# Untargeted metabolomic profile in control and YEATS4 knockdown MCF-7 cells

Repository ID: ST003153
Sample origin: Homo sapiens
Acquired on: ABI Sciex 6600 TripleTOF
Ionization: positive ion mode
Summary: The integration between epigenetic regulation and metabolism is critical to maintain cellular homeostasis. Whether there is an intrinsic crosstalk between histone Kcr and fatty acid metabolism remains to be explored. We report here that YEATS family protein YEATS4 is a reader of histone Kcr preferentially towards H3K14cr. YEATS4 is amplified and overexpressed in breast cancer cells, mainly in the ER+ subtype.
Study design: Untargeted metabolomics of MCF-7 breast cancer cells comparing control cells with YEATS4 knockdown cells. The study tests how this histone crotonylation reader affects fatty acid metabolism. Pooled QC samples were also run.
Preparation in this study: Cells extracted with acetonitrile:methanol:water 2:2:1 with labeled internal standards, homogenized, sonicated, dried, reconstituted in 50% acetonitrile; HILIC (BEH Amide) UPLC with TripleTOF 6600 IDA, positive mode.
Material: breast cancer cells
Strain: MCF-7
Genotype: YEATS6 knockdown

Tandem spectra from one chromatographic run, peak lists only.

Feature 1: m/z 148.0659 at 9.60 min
41.0407 (int. 11) 42.0425 (int. 8) 56.0504 (int. 57) 57.0545 (int. 5) 64.9275 (int. 8) 67.0543 (int. 5) 84.0459 (int. 100) 85.0862 (int. 54) 102.0990 (int. 5) 106.9087 (int. 22)

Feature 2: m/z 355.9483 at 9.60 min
43.0536 (int. 9) 84.0459 (int. 13) 101.9230 (int. 4) 242.9388 (int. 13) 260.9398 (int. 9) 287.9051 (int. 100) 314.9153 (int. 22) 315.9136 (int. 13) 342.9307 (int. 73) 343.9229 (int. 33)

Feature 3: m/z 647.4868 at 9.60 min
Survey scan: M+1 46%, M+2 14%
177.1055 (int. 1) 177.2252 (int. 1) 189.1597 (int. 1) 198.0526 (int. 1) 201.1081 (int. 1) 311.8006 (int. 3) 441.2921 (int. 3) 593.8018 (int. 3) 645.4964 (int. 3) 647.4868 (int. 100)

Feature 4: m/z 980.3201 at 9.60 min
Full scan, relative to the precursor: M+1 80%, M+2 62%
79.0175 (int. 32) 281.0548 (int. 48) 310.2886 (int. 32) 429.1049 (int. 48) 503.1286 (int. 32) 639.8068 (int. 32) 647.4725 (int. 80) 926.8229 (int. 32) 944.6637 (int. 32) 980.3230 (int. 100)

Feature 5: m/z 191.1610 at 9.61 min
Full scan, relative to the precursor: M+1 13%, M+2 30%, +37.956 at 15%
59.0524 (int. 4) 108.9056 (int. 45) 132.0821 (int. 11) 133.0919 (int. 5) 134.0974 (int. 5) 148.1162 (int. 100) 149.1219 (int. 4) 149.9364 (int. 4) 174.1254 (int. 4) 191.1613 (int. 4)

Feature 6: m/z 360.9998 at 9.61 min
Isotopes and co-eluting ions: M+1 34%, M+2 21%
111.0604 (int. 67) 116.0652 (int. 67) 124.0922 (int. 33) 128.0003 (int. 33) 128.8891 (int. 33) 132.8990 (int. 33) 134.0632 (int. 33) 157.0820 (int. 67) 259.2373 (int. 67) 296.1032 (int. 100)

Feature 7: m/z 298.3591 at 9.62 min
72.9281 (int. 25) 87.9857 (int. 25) 91.0572 (int. 50) 120.0829 (int. 25) 136.0705 (int. 100) 166.0993 (int. 50) 178.1073 (int. 50) 193.1191 (int. 75) 239.1267 (int. 50) 298.3614 (int. 75)

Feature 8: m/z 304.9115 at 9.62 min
48.9538 (int. 33) 60.0828 (int. 33) 69.0704 (int. 33) 83.0592 (int. 33) 86.1068 (int. 33) 87.1086 (int. 33) 99.1358 (int. 33) 110.0747 (int. 33) 112.0906 (int. 33) 150.0638 (int. 100)

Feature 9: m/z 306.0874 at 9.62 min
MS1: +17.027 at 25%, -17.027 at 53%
40.9336 (int. 33) 76.0402 (int. 67) 84.0483 (int. 100) 112.0906 (int. 67) 131.0504 (int. 67) 166.0939 (int. 67) 177.0398 (int. 100) 186.0334 (int. 67) 227.2195 (int. 67) 243.0523 (int. 67)

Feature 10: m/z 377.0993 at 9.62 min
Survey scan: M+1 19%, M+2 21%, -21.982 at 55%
122.0063 (int. 50) 123.1313 (int. 50) 127.9781 (int. 50) 134.0160 (int. 50) 166.8754 (int. 100) 193.1035 (int. 100) 206.8906 (int. 100) 215.0616 (int. 100) 257.0966 (int. 100) 353.6756 (int. 100)

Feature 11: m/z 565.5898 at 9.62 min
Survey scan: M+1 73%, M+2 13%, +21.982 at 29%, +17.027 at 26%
139.0407 (int. 33) 154.9685 (int. 33) 156.8725 (int. 33) 281.3018 (int. 100) 282.3045 (int. 67) 299.3210 (int. 100) 327.3580 (int. 100) 372.6652 (int. 67) 419.3179 (int. 67) 547.8531 (int. 67)

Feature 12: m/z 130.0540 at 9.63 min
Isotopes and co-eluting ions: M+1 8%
41.0389 (int. 57) 43.0573 (int. 11) 44.0161 (int. 16) 45.0364 (int. 16) 56.0504 (int. 59) 57.0746 (int. 11) 70.0668 (int. 37) 77.0399 (int. 16) 84.0819 (int. 100) 105.0467 (int. 11)

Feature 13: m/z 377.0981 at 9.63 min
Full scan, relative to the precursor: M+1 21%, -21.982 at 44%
111.9494 (int. 52) 112.0520 (int. 100) 115.0893 (int. 52) 127.0752 (int. 100) 257.0811 (int. 100) 259.0498 (int. 100) 280.0707 (int. 100) 294.9632 (int. 100) 323.9143 (int. 100) 377.1036 (int. 100)

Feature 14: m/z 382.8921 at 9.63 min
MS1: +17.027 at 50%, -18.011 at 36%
98.9848 (int. 66) 120.8450 (int. 66) 182.0869 (int. 66) 226.8280 (int. 66) 237.1317 (int. 66) 278.1712 (int. 66) 304.9177 (int. 66) 306.0844 (int. 66) 306.9037 (int. 66) 364.8796 (int. 100)

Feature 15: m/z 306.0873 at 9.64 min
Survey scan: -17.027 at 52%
54.0175 (int. 66) 57.0735 (int. 66) 74.0087 (int. 66) 76.0415 (int. 100) 114.0063 (int. 66) 130.0534 (int. 100) 131.0473 (int. 66) 177.0418 (int. 66) 184.0835 (int. 66) 186.0202 (int. 66)

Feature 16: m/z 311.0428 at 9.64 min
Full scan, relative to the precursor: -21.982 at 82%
46.0684 (int. 31) 57.0725 (int. 31) 78.9862 (int. 20) 100.0784 (int. 20) 101.0607 (int. 20) 128.0816 (int. 31) 180.0671 (int. 31) 181.0737 (int. 31) 223.9859 (int. 100) 251.0064 (int. 41)

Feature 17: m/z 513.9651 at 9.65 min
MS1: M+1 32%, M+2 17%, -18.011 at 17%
133.8437 (int. 10) 151.8788 (int. 10) 153.9120 (int. 10) 159.0718 (int. 10) 161.8829 (int. 10) 168.8311 (int. 10) 358.7553 (int. 19) 406.8875 (int. 100) 424.8822 (int. 95) 472.5509 (int. 19)

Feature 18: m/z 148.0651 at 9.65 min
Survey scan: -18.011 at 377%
41.0389 (int. 6) 42.0361 (int. 1) 56.0504 (int. 25) 57.0470 (int. 4) 64.9263 (int. 2) 74.0583 (int. 2) 84.0458 (int. 100) 85.0849 (int. 17) 106.9086 (int. 15) 132.0854 (int. 2)

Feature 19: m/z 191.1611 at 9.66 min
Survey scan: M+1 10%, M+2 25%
44.0534 (int. 3) 59.0524 (int. 3) 69.0740 (int. 3) 70.0645 (int. 3) 74.0607 (int. 3) 108.9043 (int. 38) 120.0861 (int. 5) 132.0854 (int. 11) 133.0985 (int. 5) 148.1163 (int. 100)

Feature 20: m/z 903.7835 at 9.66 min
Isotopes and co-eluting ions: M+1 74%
148.1180 (int. 40) 203.0058 (int. 21) 204.2230 (int. 21) 216.0315 (int. 21) 222.1576 (int. 21) 384.0812 (int. 40) 452.1513 (int. 40) 603.5776 (int. 60) 604.5585 (int. 100) 849.7289 (int. 40)

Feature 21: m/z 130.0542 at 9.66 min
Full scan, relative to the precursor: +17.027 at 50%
44.0086 (int. 29) 45.9654 (int. 29) 47.0368 (int. 29) 55.0553 (int. 67) 56.0494 (int. 29) 57.0353 (int. 29) 68.0488 (int. 29) 70.0656 (int. 67) 84.0471 (int. 100) 117.9671 (int. 33)

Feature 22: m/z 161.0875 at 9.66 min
56.0473 (int. 50) 65.0385 (int. 50) 67.0589 (int. 50) 72.0845 (int. 50) 78.0349 (int. 100) 79.0299 (int. 50) 80.0376 (int. 50) 84.0832 (int. 100) 116.0517 (int. 50) 117.0622 (int. 50)

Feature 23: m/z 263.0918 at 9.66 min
71.0751 (int. 25) 86.1016 (int. 25) 87.1034 (int. 25) 185.9780 (int. 75) 202.9837 (int. 25) 203.0899 (int. 50) 203.9660 (int. 25) 209.2626 (int. 25) 217.1049 (int. 25) 263.0894 (int. 100)

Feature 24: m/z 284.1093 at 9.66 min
73.0254 (int. 33) 89.0608 (int. 67) 111.0397 (int. 33) 133.0887 (int. 33) 136.0690 (int. 100) 138.1176 (int. 33) 152.0607 (int. 67) 165.0687 (int. 33) 179.1536 (int. 33) 210.0950 (int. 33)

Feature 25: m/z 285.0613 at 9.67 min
73.0122 (int. 50) 76.9795 (int. 50) 107.0598 (int. 50) 136.0591 (int. 50) 187.8128 (int. 43) 223.9816 (int. 50) 250.9975 (int. 50) 253.0858 (int. 50) 267.0500 (int. 50) 268.0983 (int. 100)

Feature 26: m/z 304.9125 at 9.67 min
91.0533 (int. 33) 110.0733 (int. 33) 112.0862 (int. 33) 124.0735 (int. 33) 130.0550 (int. 67) 150.0605 (int. 100) 167.1171 (int. 33) 184.0778 (int. 33) 226.1068 (int. 33) 270.1017 (int. 67)

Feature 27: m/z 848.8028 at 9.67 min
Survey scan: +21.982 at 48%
90.0263 (int. 100) 181.8631 (int. 50) 192.9826 (int. 50) 311.1778 (int. 50) 313.2861 (int. 50) 316.0183 (int. 50) 331.8667 (int. 50) 382.2106 (int. 100) 673.1546 (int. 100) 848.8074 (int. 100)

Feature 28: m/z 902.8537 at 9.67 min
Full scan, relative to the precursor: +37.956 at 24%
44.0338 (int. 20) 46.0645 (int. 20) 111.0575 (int. 20) 208.1926 (int. 20) 211.9916 (int. 20) 241.7354 (int. 20) 247.8081 (int. 20) 258.8282 (int. 20) 259.3258 (int. 20) 603.5534 (int. 100)

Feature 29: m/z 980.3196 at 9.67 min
178.1224 (int. 100) 180.9527 (int. 100) 191.0216 (int. 100) 226.0814 (int. 100) 254.1310 (int. 100) 261.7462 (int. 100) 280.3247 (int. 100) 281.0617 (int. 100) 282.1772 (int. 100) 284.7990 (int. 100)

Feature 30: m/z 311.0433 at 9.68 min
46.0674 (int. 22) 57.0736 (int. 22) 78.0225 (int. 15) 81.0695 (int. 22) 102.0692 (int. 15) 119.0167 (int. 15) 127.0816 (int. 15) 198.0803 (int. 22) 223.9797 (int. 100) 250.9954 (int. 41)

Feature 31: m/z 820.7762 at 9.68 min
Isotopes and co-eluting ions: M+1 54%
218.8937 (int. 35) 266.1989 (int. 35) 313.1222 (int. 35) 336.9709 (int. 35) 357.9361 (int. 35) 369.2606 (int. 35) 422.4121 (int. 35) 549.5131 (int. 100) 575.5371 (int. 52) 820.7670 (int. 70)

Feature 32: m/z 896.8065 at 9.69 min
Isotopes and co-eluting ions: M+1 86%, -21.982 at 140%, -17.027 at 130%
83.0849 (int. 50) 99.8916 (int. 50) 137.9014 (int. 50) 265.9719 (int. 50) 301.1966 (int. 50) 411.2338 (int. 50) 597.5096 (int. 75) 599.5209 (int. 75) 842.7508 (int. 100) 879.7775 (int. 100)

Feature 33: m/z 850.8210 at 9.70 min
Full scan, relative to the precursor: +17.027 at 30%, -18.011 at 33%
105.1216 (int. 13) 118.9936 (int. 13) 126.0586 (int. 13) 152.1249 (int. 13) 551.5145 (int. 40) 576.5320 (int. 21) 577.5549 (int. 100) 579.5967 (int. 21) 754.7548 (int. 21) 814.7947 (int. 21)

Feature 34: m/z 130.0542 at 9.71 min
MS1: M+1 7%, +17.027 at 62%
41.0407 (int. 75) 44.0143 (int. 25) 49.0522 (int. 25) 55.0220 (int. 25) 56.0504 (int. 100) 57.0364 (int. 25) 60.0568 (int. 25) 70.0692 (int. 75) 72.0452 (int. 25) 84.0845 (int. 75)

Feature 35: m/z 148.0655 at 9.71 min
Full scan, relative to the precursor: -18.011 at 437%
41.0389 (int. 24) 45.0128 (int. 2) 46.9964 (int. 2) 56.0504 (int. 54) 57.0566 (int. 4) 84.0471 (int. 100) 85.0512 (int. 15) 102.0550 (int. 6) 106.9072 (int. 21) 132.0839 (int. 4)

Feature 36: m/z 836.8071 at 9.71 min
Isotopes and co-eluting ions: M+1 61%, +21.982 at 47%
84.0471 (int. 100) 148.9814 (int. 50) 167.1735 (int. 50) 184.0321 (int. 50) 210.7515 (int. 50) 213.0120 (int. 50) 248.9422 (int. 50) 261.2600 (int. 50) 321.7479 (int. 50) 563.5101 (int. 100)

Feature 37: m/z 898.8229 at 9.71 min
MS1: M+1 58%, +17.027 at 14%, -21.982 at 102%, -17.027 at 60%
62.0586 (int. 50) 159.8704 (int. 50) 334.6633 (int. 50) 599.5242 (int. 100) 601.5562 (int. 100) 602.5735 (int. 50) 603.5709 (int. 50) 739.3135 (int. 50) 749.7977 (int. 50) 881.8085 (int. 100)

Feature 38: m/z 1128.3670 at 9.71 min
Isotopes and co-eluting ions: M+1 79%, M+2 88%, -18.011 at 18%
94.9660 (int. 67) 207.9352 (int. 33) 250.2122 (int. 67) 355.0702 (int. 100) 475.6570 (int. 67) 482.8285 (int. 67) 494.6720 (int. 67) 628.9434 (int. 67) 674.2820 (int. 67) 1059.7494 (int. 67)

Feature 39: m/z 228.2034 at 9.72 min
47.9316 (int. 43) 56.9621 (int. 43) 58.9240 (int. 43) 60.0088 (int. 43) 64.9931 (int. 43) 67.0531 (int. 43) 69.9504 (int. 43) 70.9246 (int. 43) 81.0719 (int. 50) 95.0892 (int. 100)

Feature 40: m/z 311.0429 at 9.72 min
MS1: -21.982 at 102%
78.9812 (int. 33) 95.0906 (int. 33) 128.0815 (int. 33) 138.0433 (int. 33) 149.1013 (int. 33) 158.0241 (int. 33) 191.1187 (int. 33) 223.9836 (int. 100) 235.8953 (int. 33) 237.1381 (int. 33)

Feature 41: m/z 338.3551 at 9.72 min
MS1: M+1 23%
43.0545 (int. 25) 57.0714 (int. 25) 69.0693 (int. 100) 71.0845 (int. 25) 72.0809 (int. 25) 97.0646 (int. 50) 101.0635 (int. 50) 114.0978 (int. 50) 125.0994 (int. 50) 139.1170 (int. 50)

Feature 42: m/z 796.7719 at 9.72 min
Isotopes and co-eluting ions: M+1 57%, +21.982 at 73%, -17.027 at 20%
186.7914 (int. 100) 294.9365 (int. 100) 380.1663 (int. 100) 477.2548 (int. 100) 523.4442 (int. 100) 551.5306 (int. 100) 555.4221 (int. 100) 565.0353 (int. 100) 579.5252 (int. 100) 652.0428 (int. 100)

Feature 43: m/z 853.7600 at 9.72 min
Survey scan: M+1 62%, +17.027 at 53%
61.9888 (int. 11) 162.9251 (int. 11) 171.0276 (int. 11) 188.8639 (int. 11) 192.0933 (int. 11) 221.9209 (int. 11) 236.2732 (int. 11) 237.9720 (int. 11) 358.7046 (int. 22) 853.7562 (int. 100)

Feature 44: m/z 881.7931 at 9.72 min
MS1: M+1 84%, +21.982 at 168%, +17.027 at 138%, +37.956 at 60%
89.0435 (int. 9) 91.1163 (int. 9) 151.9688 (int. 9) 152.1248 (int. 9) 205.1640 (int. 19) 207.0524 (int. 9) 229.9989 (int. 9) 245.8716 (int. 9) 617.0935 (int. 19) 881.7911 (int. 100)

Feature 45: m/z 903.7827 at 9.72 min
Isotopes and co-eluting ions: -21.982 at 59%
44.9958 (int. 13) 235.7853 (int. 26) 263.7234 (int. 26) 303.9563 (int. 26) 603.5670 (int. 26) 604.5583 (int. 66) 702.6219 (int. 26) 778.7799 (int. 26) 881.7327 (int. 26) 903.7861 (int. 100)

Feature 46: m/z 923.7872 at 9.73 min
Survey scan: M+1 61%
101.9428 (int. 50) 102.1046 (int. 50) 111.9598 (int. 50) 114.1414 (int. 50) 116.9162 (int. 50) 134.0486 (int. 50) 146.1320 (int. 50) 793.3547 (int. 100) 903.7607 (int. 100) 920.9441 (int. 100)

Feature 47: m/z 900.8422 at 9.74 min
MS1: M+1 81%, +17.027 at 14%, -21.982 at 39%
87.0444 (int. 4) 263.2489 (int. 7) 599.5306 (int. 9) 600.5496 (int. 11) 601.5488 (int. 100) 602.5488 (int. 7) 603.5635 (int. 45) 804.8558 (int. 7) 883.7996 (int. 21) 900.8352 (int. 60)

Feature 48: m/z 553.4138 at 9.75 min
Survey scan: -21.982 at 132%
222.8892 (int. 23) 224.8363 (int. 23) 227.0650 (int. 23) 227.2747 (int. 23) 228.7985 (int. 23) 263.2034 (int. 23) 272.1242 (int. 23) 313.1941 (int. 92) 355.0859 (int. 23) 553.4070 (int. 100)

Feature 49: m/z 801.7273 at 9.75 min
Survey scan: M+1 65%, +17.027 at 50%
99.1148 (int. 67) 309.3089 (int. 67) 380.4267 (int. 67) 402.1671 (int. 67) 404.2186 (int. 33) 410.9400 (int. 33) 414.8008 (int. 33) 659.1354 (int. 67) 676.8021 (int. 100) 765.8566 (int. 67)

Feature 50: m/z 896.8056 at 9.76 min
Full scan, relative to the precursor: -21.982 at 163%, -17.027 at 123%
40.9633 (int. 9) 47.9686 (int. 9) 90.0556 (int. 9) 110.9317 (int. 9) 597.5161 (int. 25) 599.5308 (int. 39) 842.7624 (int. 18) 860.7516 (int. 18) 879.7726 (int. 27) 896.8075 (int. 100)

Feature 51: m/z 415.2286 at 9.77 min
46.0645 (int. 50) 83.0464 (int. 50) 87.9765 (int. 100) 90.0009 (int. 50) 93.1030 (int. 50) 119.0886 (int. 50) 148.1436 (int. 50) 173.8270 (int. 50) 230.7796 (int. 50) 271.1049 (int. 50)

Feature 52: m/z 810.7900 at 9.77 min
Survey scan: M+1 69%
46.0655 (int. 25) 83.0413 (int. 25) 97.0576 (int. 25) 121.0768 (int. 25) 152.0467 (int. 25) 168.1159 (int. 25) 523.5019 (int. 50) 537.5079 (int. 100) 551.5272 (int. 75) 751.9188 (int. 50)

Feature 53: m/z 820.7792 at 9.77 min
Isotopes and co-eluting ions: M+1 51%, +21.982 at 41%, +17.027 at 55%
68.9105 (int. 50) 94.9440 (int. 50) 120.9021 (int. 50) 183.9728 (int. 50) 208.9008 (int. 50) 210.8268 (int. 50) 521.4749 (int. 100) 547.4849 (int. 100) 549.5190 (int. 100) 771.5645 (int. 100)

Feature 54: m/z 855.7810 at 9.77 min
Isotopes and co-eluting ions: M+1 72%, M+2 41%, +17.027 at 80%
90.0369 (int. 12) 122.9816 (int. 12) 137.1398 (int. 12) 179.0820 (int. 12) 203.8034 (int. 12) 217.1337 (int. 12) 229.2514 (int. 12) 759.8823 (int. 23) 801.7766 (int. 23) 855.7899 (int. 100)

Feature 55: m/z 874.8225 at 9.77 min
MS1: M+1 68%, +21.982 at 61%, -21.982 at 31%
79.8981 (int. 20) 139.0656 (int. 20) 575.5229 (int. 100) 577.5442 (int. 60) 600.5151 (int. 40) 601.5245 (int. 80) 603.5771 (int. 40) 855.7858 (int. 40) 856.8633 (int. 40) 857.7933 (int. 40)

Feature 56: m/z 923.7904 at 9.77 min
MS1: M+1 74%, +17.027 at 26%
169.1123 (int. 9) 182.9734 (int. 9) 205.8711 (int. 9) 221.0967 (int. 9) 226.7516 (int. 9) 275.9861 (int. 9) 575.5465 (int. 18) 887.8231 (int. 18) 905.9672 (int. 18) 923.7780 (int. 100)

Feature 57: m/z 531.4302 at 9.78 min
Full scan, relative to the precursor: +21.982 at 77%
71.0904 (int. 40) 83.0899 (int. 40) 85.1069 (int. 40) 85.9165 (int. 40) 97.1020 (int. 40) 105.0063 (int. 100) 123.0128 (int. 60) 135.0838 (int. 20) 136.1082 (int. 40) 190.1465 (int. 40)

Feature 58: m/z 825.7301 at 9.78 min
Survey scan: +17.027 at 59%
176.9594 (int. 9) 192.1380 (int. 9) 341.3627 (int. 19) 357.3988 (int. 19) 551.5173 (int. 28) 552.5442 (int. 28) 605.4880 (int. 19) 654.4565 (int. 19) 749.1890 (int. 19) 825.7217 (int. 100)

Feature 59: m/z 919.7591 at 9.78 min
186.7722 (int. 33) 203.1238 (int. 33) 221.0925 (int. 100) 236.1414 (int. 33) 295.1199 (int. 67) 732.6026 (int. 67) 788.6785 (int. 67) 818.4365 (int. 67) 865.7143 (int. 67) 883.7659 (int. 67)

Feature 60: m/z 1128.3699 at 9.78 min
178.0810 (int. 12) 181.8611 (int. 12) 313.8907 (int. 23) 355.0725 (int. 23) 429.1189 (int. 23) 753.8701 (int. 23) 919.7629 (int. 35) 1074.7015 (int. 23) 1085.6530 (int. 23) 1128.3796 (int. 100)

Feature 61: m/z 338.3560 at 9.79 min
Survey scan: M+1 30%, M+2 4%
69.0751 (int. 100) 71.0892 (int. 67) 72.0844 (int. 33) 81.0744 (int. 67) 83.0925 (int. 67) 85.1068 (int. 33) 95.0878 (int. 33) 97.1047 (int. 100) 109.1022 (int. 67) 111.1211 (int. 67)

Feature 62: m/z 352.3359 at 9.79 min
55.0427 (int. 50) 69.0751 (int. 50) 71.0856 (int. 100) 85.1042 (int. 50) 97.1088 (int. 50) 123.0174 (int. 50) 185.2120 (int. 50) 199.0919 (int. 50) 250.9994 (int. 50) 266.8110 (int. 50)

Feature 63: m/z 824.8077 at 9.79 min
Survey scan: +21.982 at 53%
174.0679 (int. 25) 178.8545 (int. 25) 185.1144 (int. 25) 207.0260 (int. 25) 221.1551 (int. 25) 230.2184 (int. 25) 551.5369 (int. 100) 728.8755 (int. 50) 788.9150 (int. 50) 824.8130 (int. 50)

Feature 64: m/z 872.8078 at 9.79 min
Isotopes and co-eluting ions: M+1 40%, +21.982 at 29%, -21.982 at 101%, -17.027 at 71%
168.0940 (int. 20) 194.0616 (int. 20) 235.0498 (int. 20) 266.2672 (int. 20) 266.8133 (int. 20) 573.5015 (int. 40) 575.5261 (int. 100) 777.4975 (int. 40) 818.7498 (int. 40) 855.7485 (int. 40)

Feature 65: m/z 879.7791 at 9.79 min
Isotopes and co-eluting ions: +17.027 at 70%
46.0655 (int. 19) 64.9783 (int. 19) 577.5575 (int. 19) 578.5509 (int. 39) 580.5538 (int. 29) 605.5638 (int. 29) 606.5845 (int. 19) 608.2852 (int. 19) 662.0389 (int. 19) 879.7719 (int. 100)

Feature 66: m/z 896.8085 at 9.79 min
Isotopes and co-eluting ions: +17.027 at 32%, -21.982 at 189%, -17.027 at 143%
155.0419 (int. 33) 159.8009 (int. 33) 165.1498 (int. 33) 166.9789 (int. 33) 167.9756 (int. 33) 197.1514 (int. 33) 241.7373 (int. 67) 246.8266 (int. 33) 605.5085 (int. 67) 879.7635 (int. 100)

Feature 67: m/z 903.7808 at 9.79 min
286.1641 (int. 21) 601.5416 (int. 21) 603.5666 (int. 41) 604.5648 (int. 93) 669.5853 (int. 21) 686.1935 (int. 21) 702.5805 (int. 21) 805.9521 (int. 21) 867.8448 (int. 21) 903.7855 (int. 100)

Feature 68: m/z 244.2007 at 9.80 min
45.0345 (int. 100) 56.0335 (int. 50) 58.9488 (int. 50) 67.0450 (int. 50) 83.0912 (int. 50) 84.0457 (int. 100) 95.0892 (int. 50) 107.0670 (int. 50) 112.0534 (int. 50) 115.1450 (int. 50)

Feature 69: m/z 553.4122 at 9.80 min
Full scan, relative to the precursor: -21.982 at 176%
45.9444 (int. 20) 166.0993 (int. 20) 182.8289 (int. 20) 210.2150 (int. 20) 213.7959 (int. 20) 237.1661 (int. 20) 239.2136 (int. 20) 313.1988 (int. 60) 329.8494 (int. 40) 553.4131 (int. 100)

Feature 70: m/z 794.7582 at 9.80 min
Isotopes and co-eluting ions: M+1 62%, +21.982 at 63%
166.0595 (int. 33) 191.0272 (int. 33) 228.2417 (int. 33) 231.7776 (int. 33) 320.8305 (int. 67) 521.4715 (int. 67) 523.4985 (int. 67) 535.4993 (int. 67) 663.4608 (int. 67) 794.7601 (int. 100)

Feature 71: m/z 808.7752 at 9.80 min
83.9710 (int. 67) 241.1128 (int. 67) 500.9928 (int. 67) 521.4779 (int. 67) 535.4830 (int. 100) 537.5110 (int. 100) 632.8113 (int. 67) 712.2504 (int. 67) 754.7653 (int. 67) 808.7633 (int. 67)

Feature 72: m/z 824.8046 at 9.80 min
172.2058 (int. 50) 389.8671 (int. 50) 399.8477 (int. 50) 523.4760 (int. 50) 537.5012 (int. 50) 551.5303 (int. 100) 565.5261 (int. 50) 717.8160 (int. 50) 747.1130 (int. 50) 824.8130 (int. 50)

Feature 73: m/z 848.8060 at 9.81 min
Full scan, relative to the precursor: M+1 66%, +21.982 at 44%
198.7629 (int. 20) 202.8954 (int. 20) 203.1698 (int. 20) 213.2148 (int. 20) 423.4259 (int. 40) 549.5056 (int. 100) 551.5203 (int. 40) 575.5227 (int. 60) 577.5474 (int. 80) 750.7244 (int. 40)

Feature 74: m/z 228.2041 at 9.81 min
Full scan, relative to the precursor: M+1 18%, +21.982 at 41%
55.0554 (int. 47) 65.0397 (int. 19) 67.0555 (int. 100) 69.0740 (int. 19) 81.0720 (int. 38) 83.0862 (int. 29) 95.0894 (int. 62) 106.0719 (int. 19) 109.1068 (int. 38) 119.0888 (int. 19)

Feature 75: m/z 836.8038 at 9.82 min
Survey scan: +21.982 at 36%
183.1848 (int. 40) 208.1746 (int. 40) 287.0974 (int. 40) 430.9615 (int. 40) 468.8072 (int. 40) 492.5397 (int. 40) 537.5120 (int. 79) 563.5405 (int. 60) 577.5553 (int. 60) 836.8010 (int. 100)

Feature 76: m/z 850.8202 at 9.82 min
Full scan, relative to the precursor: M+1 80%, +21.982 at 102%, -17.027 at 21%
40.9642 (int. 21) 134.0488 (int. 21) 316.2111 (int. 21) 344.8959 (int. 21) 367.2381 (int. 21) 549.5001 (int. 33) 551.5215 (int. 63) 577.5485 (int. 100) 579.5598 (int. 33) 850.8321 (int. 70)

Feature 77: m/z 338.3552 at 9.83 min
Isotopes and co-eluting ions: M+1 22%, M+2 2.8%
57.0715 (int. 48) 69.0717 (int. 100) 71.0870 (int. 32) 81.0707 (int. 48) 83.0875 (int. 68) 95.0880 (int. 45) 97.1035 (int. 52) 100.0785 (int. 31) 114.0950 (int. 34) 121.1063 (int. 31)

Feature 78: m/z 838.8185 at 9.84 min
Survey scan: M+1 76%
79.0400 (int. 50) 260.2819 (int. 50) 393.7038 (int. 50) 431.0373 (int. 50) 482.5909 (int. 50) 537.5184 (int. 75) 538.5290 (int. 50) 551.5280 (int. 100) 565.5472 (int. 100) 593.5828 (int. 50)

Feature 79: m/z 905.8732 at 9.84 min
190.2088 (int. 40) 253.2157 (int. 40) 291.8028 (int. 40) 355.0862 (int. 40) 429.1195 (int. 60) 604.5590 (int. 80) 605.5788 (int. 60) 606.5787 (int. 100) 632.6074 (int. 60) 887.9124 (int. 60)

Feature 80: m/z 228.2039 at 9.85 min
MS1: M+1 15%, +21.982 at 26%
42.9725 (int. 16) 55.0574 (int. 39) 67.0555 (int. 47) 69.0694 (int. 31) 71.0490 (int. 16) 81.0707 (int. 67) 91.0560 (int. 23) 95.0866 (int. 100) 109.1039 (int. 61) 210.0931 (int. 23)

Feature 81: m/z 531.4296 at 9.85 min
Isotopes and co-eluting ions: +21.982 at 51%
57.0714 (int. 13) 71.0858 (int. 16) 73.0303 (int. 24) 85.1018 (int. 13) 97.1021 (int. 13) 99.1191 (int. 13) 105.0021 (int. 100) 111.1169 (int. 13) 273.1942 (int. 13) 345.2274 (int. 16)

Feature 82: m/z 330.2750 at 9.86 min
55.9957 (int. 16) 67.0555 (int. 16) 79.0550 (int. 16) 81.0694 (int. 16) 91.0573 (int. 16) 95.0880 (int. 25) 98.9876 (int. 100) 149.0260 (int. 16) 285.0601 (int. 16) 285.9078 (int. 16)

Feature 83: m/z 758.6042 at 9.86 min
73.0507 (int. 40) 149.0311 (int. 40) 184.0779 (int. 60) 221.0990 (int. 40) 281.0571 (int. 100) 299.0759 (int. 40) 429.1048 (int. 60) 503.1411 (int. 79) 504.1504 (int. 60) 758.6091 (int. 100)

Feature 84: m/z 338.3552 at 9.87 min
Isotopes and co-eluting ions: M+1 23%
55.0564 (int. 37) 57.0714 (int. 41) 69.0705 (int. 88) 81.0707 (int. 35) 83.0900 (int. 100) 97.1021 (int. 62) 100.0770 (int. 33) 111.1213 (int. 40) 121.1032 (int. 35) 135.1199 (int. 51)

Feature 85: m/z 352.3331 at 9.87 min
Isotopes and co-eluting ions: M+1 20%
43.0167 (int. 25) 46.0646 (int. 25) 57.0757 (int. 25) 67.0555 (int. 75) 101.0622 (int. 75) 121.1047 (int. 50) 124.9973 (int. 50) 186.0260 (int. 50) 282.1703 (int. 75) 334.1904 (int. 100)

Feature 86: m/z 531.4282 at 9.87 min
43.0564 (int. 12) 57.0704 (int. 12) 71.0869 (int. 19) 73.0303 (int. 25) 85.1031 (int. 25) 97.1062 (int. 12) 99.1205 (int. 19) 105.0021 (int. 100) 111.1227 (int. 12) 345.2142 (int. 31)

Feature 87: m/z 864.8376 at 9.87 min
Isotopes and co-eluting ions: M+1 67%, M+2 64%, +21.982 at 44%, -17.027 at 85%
153.9225 (int. 25) 165.8153 (int. 25) 181.8556 (int. 25) 437.3302 (int. 50) 523.6440 (int. 50) 565.5370 (int. 50) 577.5381 (int. 50) 591.5641 (int. 100) 784.7809 (int. 50) 864.8347 (int. 100)

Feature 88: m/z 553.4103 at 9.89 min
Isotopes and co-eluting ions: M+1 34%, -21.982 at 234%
54.0681 (int. 7) 73.0495 (int. 7) 82.0798 (int. 7) 111.9673 (int. 7) 136.0756 (int. 7) 163.1316 (int. 7) 218.2018 (int. 7) 263.2036 (int. 11) 313.1967 (int. 100) 355.0888 (int. 13)

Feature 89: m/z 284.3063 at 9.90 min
43.0555 (int. 10) 71.0135 (int. 20) 73.0315 (int. 30) 78.9850 (int. 20) 81.0732 (int. 20) 101.0580 (int. 20) 136.0641 (int. 100) 152.0608 (int. 30) 193.0627 (int. 20) 284.3084 (int. 61)

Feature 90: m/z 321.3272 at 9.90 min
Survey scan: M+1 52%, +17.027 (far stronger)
41.0245 (int. 50) 51.9532 (int. 50) 57.0746 (int. 50) 68.0616 (int. 50) 69.0705 (int. 100) 71.0502 (int. 50) 85.0655 (int. 50) 93.0705 (int. 50) 95.0852 (int. 100) 149.0260 (int. 100)

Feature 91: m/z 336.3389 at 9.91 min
43.0195 (int. 50) 45.0355 (int. 100) 47.0041 (int. 50) 67.0520 (int. 50) 69.0717 (int. 100) 77.9691 (int. 50) 79.0450 (int. 50) 81.0694 (int. 50) 157.0593 (int. 100) 239.0206 (int. 100)

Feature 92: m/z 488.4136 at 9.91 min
43.9611 (int. 50) 65.0034 (int. 25) 89.0595 (int. 25) 95.0811 (int. 25) 99.1149 (int. 25) 99.9590 (int. 25) 108.9938 (int. 25) 127.1180 (int. 25) 129.9893 (int. 25) 327.2745 (int. 100)

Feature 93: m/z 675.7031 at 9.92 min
90.0183 (int. 11) 96.0056 (int. 11) 111.1213 (int. 11) 160.7994 (int. 11) 175.1322 (int. 11) 196.1545 (int. 11) 321.3170 (int. 18) 338.3577 (int. 100) 579.8946 (int. 18) 639.8671 (int. 18)

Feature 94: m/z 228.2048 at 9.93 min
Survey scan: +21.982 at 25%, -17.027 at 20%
55.0553 (int. 32) 57.0725 (int. 18) 67.0554 (int. 63) 69.0705 (int. 39) 81.0694 (int. 51) 83.0874 (int. 22) 93.0746 (int. 13) 95.0893 (int. 100) 109.1023 (int. 47) 133.1049 (int. 18)

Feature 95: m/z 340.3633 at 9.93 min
44.0515 (int. 40) 57.0703 (int. 60) 69.0705 (int. 60) 70.0739 (int. 80) 83.0874 (int. 80) 90.0583 (int. 100) 135.1165 (int. 60) 223.9816 (int. 60) 251.0063 (int. 60) 340.3665 (int. 80)

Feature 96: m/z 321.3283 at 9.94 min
55.0522 (int. 50) 57.0703 (int. 50) 67.0566 (int. 100) 69.0693 (int. 50) 81.0706 (int. 79) 83.0874 (int. 50) 95.0920 (int. 50) 101.0593 (int. 50) 109.1082 (int. 50) 149.0259 (int. 79)

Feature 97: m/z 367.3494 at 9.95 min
46.0655 (int. 15) 71.0868 (int. 15) 75.0569 (int. 23) 91.0599 (int. 15) 95.0878 (int. 23) 113.0613 (int. 15) 117.0803 (int. 15) 176.1471 (int. 100) 190.0902 (int. 23) 244.1732 (int. 38)

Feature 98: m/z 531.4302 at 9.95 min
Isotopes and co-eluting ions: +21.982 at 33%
57.0714 (int. 11) 71.0904 (int. 20) 73.0314 (int. 21) 85.1017 (int. 28) 97.1061 (int. 15) 99.1176 (int. 11) 105.0019 (int. 100) 111.1226 (int. 11) 123.0127 (int. 19) 345.2241 (int. 12)

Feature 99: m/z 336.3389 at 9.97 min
69.0693 (int. 100) 85.1043 (int. 100) 113.8983 (int. 52) 115.0561 (int. 52) 119.9983 (int. 52) 133.0952 (int. 52) 138.0449 (int. 52) 183.0933 (int. 100) 247.1183 (int. 100) 283.1956 (int. 100)

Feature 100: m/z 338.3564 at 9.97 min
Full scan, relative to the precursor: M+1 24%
55.0553 (int. 41) 57.0703 (int. 46) 69.0716 (int. 100) 71.0881 (int. 40) 81.0732 (int. 33) 83.0887 (int. 81) 95.0879 (int. 49) 97.1034 (int. 67) 100.0784 (int. 38) 114.0948 (int. 41)

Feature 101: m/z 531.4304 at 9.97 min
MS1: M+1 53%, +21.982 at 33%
57.0725 (int. 12) 71.0857 (int. 25) 73.0302 (int. 38) 77.0078 (int. 16) 85.1056 (int. 16) 97.1062 (int. 20) 105.0020 (int. 100) 111.1197 (int. 16) 123.0113 (int. 16) 345.2270 (int. 26)

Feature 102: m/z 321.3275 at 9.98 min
41.0380 (int. 66) 69.0704 (int. 100) 75.9337 (int. 66) 120.8573 (int. 34) 127.1179 (int. 66) 149.0293 (int. 100) 218.8582 (int. 66) 222.1052 (int. 66) 291.1426 (int. 66) 317.3338 (int. 66)

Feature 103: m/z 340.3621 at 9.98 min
44.0506 (int. 100) 46.0674 (int. 38) 57.0756 (int. 38) 67.0554 (int. 38) 83.0874 (int. 38) 84.0922 (int. 38) 90.0596 (int. 76) 114.0993 (int. 58) 250.9907 (int. 58) 262.9526 (int. 58)

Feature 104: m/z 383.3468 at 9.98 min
57.0555 (int. 50) 68.0499 (int. 50) 81.0706 (int. 76) 87.1047 (int. 76) 93.0705 (int. 50) 95.0865 (int. 50) 191.0468 (int. 50) 226.1173 (int. 50) 261.9099 (int. 50) 383.3516 (int. 100)

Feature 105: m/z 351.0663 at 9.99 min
43.0186 (int. 28) 59.0611 (int. 36) 101.0748 (int. 36) 121.1046 (int. 22) 148.0889 (int. 22) 153.0101 (int. 22) 154.0043 (int. 22) 309.1506 (int. 28) 315.1744 (int. 28) 333.1813 (int. 100)

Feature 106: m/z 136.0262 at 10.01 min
65.0384 (int. 9) 67.0312 (int. 10) 77.0386 (int. 5) 91.0558 (int. 15) 92.0267 (int. 19) 94.0423 (int. 11) 109.0142 (int. 26) 119.0379 (int. 100) 121.0922 (int. 5) 136.0246 (int. 41)

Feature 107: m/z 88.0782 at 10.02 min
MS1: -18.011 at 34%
41.0424 (int. 2) 42.0342 (int. 13) 43.0185 (int. 100) 44.0524 (int. 4) 45.0345 (int. 3) 46.0664 (int. 20) 56.0504 (int. 7) 58.0309 (int. 3) 60.0458 (int. 11) 70.0656 (int. 4)

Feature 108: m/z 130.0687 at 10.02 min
41.0397 (int. 23) 44.0142 (int. 6) 56.0504 (int. 17) 57.0713 (int. 8) 67.0565 (int. 6) 70.0667 (int. 40) 77.0398 (int. 12) 84.0444 (int. 39) 103.0582 (int. 40) 130.0660 (int. 100)

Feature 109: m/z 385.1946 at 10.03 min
59.0502 (int. 44) 71.0880 (int. 44) 81.0718 (int. 44) 135.1229 (int. 34) 137.1398 (int. 34) 295.2115 (int. 100) 333.1528 (int. 34) 340.9316 (int. 66) 367.3450 (int. 56) 385.1970 (int. 84)

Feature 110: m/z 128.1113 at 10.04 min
44.0506 (int. 100) 54.0339 (int. 27) 55.0542 (int. 91) 56.0577 (int. 27) 69.0027 (int. 27) 70.0703 (int. 27) 82.0669 (int. 68) 83.0848 (int. 27) 86.0624 (int. 27) 128.1084 (int. 54)

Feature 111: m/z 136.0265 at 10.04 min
65.0406 (int. 13) 67.0323 (int. 8) 77.0398 (int. 7) 82.0389 (int. 3) 91.0572 (int. 15) 92.0266 (int. 22) 94.0423 (int. 11) 109.0127 (int. 34) 119.0379 (int. 100) 136.0246 (int. 76)

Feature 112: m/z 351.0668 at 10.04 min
57.0798 (int. 24) 109.0171 (int. 24) 110.9019 (int. 24) 119.0364 (int. 24) 136.0655 (int. 24) 171.1212 (int. 24) 213.8431 (int. 24) 216.8335 (int. 24) 224.1244 (int. 24) 333.1784 (int. 100)

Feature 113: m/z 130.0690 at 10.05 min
41.0388 (int. 21) 56.0524 (int. 9) 58.0651 (int. 9) 67.0565 (int. 9) 70.0691 (int. 13) 77.0410 (int. 21) 84.0483 (int. 21) 103.0610 (int. 21) 128.0559 (int. 9) 130.0724 (int. 100)

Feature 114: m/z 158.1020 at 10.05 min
41.0388 (int. 75) 43.0185 (int. 50) 46.0301 (int. 75) 57.0724 (int. 50) 60.0468 (int. 50) 99.0574 (int. 50) 130.0708 (int. 50) 143.0748 (int. 50) 144.0261 (int. 50) 158.1034 (int. 100)

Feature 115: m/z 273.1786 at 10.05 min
73.9022 (int. 50) 75.0313 (int. 100) 76.0292 (int. 75) 91.0598 (int. 50) 116.9146 (int. 25) 117.0772 (int. 25) 120.0643 (int. 25) 122.0653 (int. 25) 175.0742 (int. 50) 273.1797 (int. 50)

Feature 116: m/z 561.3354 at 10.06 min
57.0628 (int. 34) 151.1019 (int. 34) 189.1090 (int. 17) 276.9158 (int. 34) 312.6740 (int. 34) 453.1433 (int. 34) 489.3032 (int. 51) 517.3107 (int. 51) 534.3159 (int. 100) 543.4243 (int. 34)

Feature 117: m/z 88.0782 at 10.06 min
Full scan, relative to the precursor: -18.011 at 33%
41.0406 (int. 4) 42.0342 (int. 28) 43.0194 (int. 100) 44.0515 (int. 3) 45.0344 (int. 3) 46.0654 (int. 26) 53.0416 (int. 3) 56.0503 (int. 14) 60.0447 (int. 8) 88.0766 (int. 7)

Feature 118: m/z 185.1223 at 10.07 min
43.0185 (int. 72) 45.0542 (int. 36) 55.0584 (int. 36) 60.0795 (int. 54) 69.0715 (int. 54) 71.0513 (int. 54) 87.1020 (int. 100) 111.0559 (int. 54) 125.0018 (int. 54) 126.0078 (int. 54)
